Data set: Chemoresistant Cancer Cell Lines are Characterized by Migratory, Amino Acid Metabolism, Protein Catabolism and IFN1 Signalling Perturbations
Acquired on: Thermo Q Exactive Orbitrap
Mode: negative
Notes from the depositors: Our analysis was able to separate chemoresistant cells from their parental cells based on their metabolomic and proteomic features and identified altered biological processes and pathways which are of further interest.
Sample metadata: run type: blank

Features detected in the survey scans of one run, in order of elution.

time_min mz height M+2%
17.64 238.7561 9.2e5 -
17.64 364.8731 3.2e5 -
17.64 316.6915 2.3e5 -
17.64 194.8763 1.6e5 -
17.64 315.7313 1.5e5 -
17.64 314.8731 1.3e5 -
17.64 165.0191 1.2e5 -
17.65 311.8913 1.9e5 -
17.65 299.7633 1.2e5 -
17.65 367.8566 1.2e5 -
17.67 172.9575 3.2e5 -
17.67 344.8768 2.4e5 -
17.67 323.8745 1.9e5 -
17.67 338.6519 1.6e5 -
17.67 503.8228 1.4e5 -
17.67 139.9173 1.1e5 -
17.68 328.6642 7.4e5 -
17.68 218.7928 6.8e5 -
17.68 295.7680 5.0e5 -
17.68 336.6544 4.9e5 -
17.68 194.8337 2.0e5 -
17.68 276.7131 1.6e5 -
17.70 397.8587 1.9e5 -
17.70 428.5595 1.8e5 -
17.71 238.9125 1.3e5 -
17.74 408.8540 3.1e5 -
17.74 532.4511 2.6e5 -
17.74 143.1074 1.1e5 -
17.76 161.8843 3.5e5 -
17.76 131.0347 1.3e5 -
17.77 314.6943 3.7e5 -
17.77 430.5578 2.4e5 -
17.77 526.4588 2.1e5 -
17.77 375.8685 1.9e5 -
17.77 139.9505 1.7e5 -
17.77 338.7142 1.2e5 -
17.79 514.3279 6.7e5 -
17.79 628.7693 2.1e5 -
17.79 192.8787 1.9e5 -
17.79 294.7306 1.3e5 -
17.80 159.8865 4.8e5 -
17.80 530.4533 3.1e5 -
17.80 293.7699 2.9e5 -
17.80 528.4562 2.8e5 -
17.80 310.6981 1.8e5 -
17.80 534.4488 1.3e5 -
17.80 352.8652 1.3e5 -
17.80 434.5530 1.3e5 -
17.80 434.8422 1.1e5 -
17.82 137.9536 2.3e5 -
17.82 500.8215 2.2e5 -
17.82 432.5550 2.0e5 -
17.82 372.8773 1.2e5 -
17.84 416.8409 6.7e5 -
17.84 355.8721 2.9e5 -
17.84 456.8333 2.2e5 -
17.84 199.1700 1.9e5 -
17.84 622.7583 1.1e5 -
17.85 350.8693 4.9e5 -
17.85 363.8592 1.9e5 -
17.85 119.9431 1.1e5 -
17.87 312.6968 4.1e5 -
17.87 90.9711 3.5e5 -
17.87 424.8272 1.6e5 -
17.88 98.9336 6.5e5 -
17.88 174.9125 2.8e5 -
17.88 516.7959 2.0e5 -
17.88 538.7788 1.7e5 -
17.88 638.7331 1.1e5 -
17.88 161.0451 1.1e5 -
17.91 432.8144 4.2e5 -
17.91 288.8950 2.1e5 -
17.91 410.8288 1.6e5 -
17.93 366.8431 2.9e5 -
17.93 532.7690 1.5e5 -
17.93 121.0292 1.2e5 -
17.94 310.8769 9.4e5 -
17.94 326.8510 4.6e5 -
17.94 178.9337 2.5e5 -
17.94 515.3296 1.6e5 -
17.94 554.7532 1.4e5 -
17.94 176.9107 1.4e5 -
17.94 472.8346 1.2e5 -
17.96 206.9108 1.4e5 -
17.97 448.7889 2.7e5 -
17.97 382.8176 2.1e5 -
17.97 388.8508 1.9e5 -
17.97 278.7108 1.7e5 -
17.97 203.8685 1.6e5 -
17.97 266.9134 1.3e5 -
17.97 548.7440 1.3e5 -
17.97 238.8876 1.2e5 -
17.97 338.7140 1.2e5 -
17.97 570.7282 1.2e5 -
17.99 304.8690 3.1e5 -
17.99 464.7626 2.6e5 -
17.99 205.8648 1.6e5 -
17.99 488.8075 1.2e5 -
17.99 223.8096 1.2e5 -
18.02 740.4985 3.3e5 -
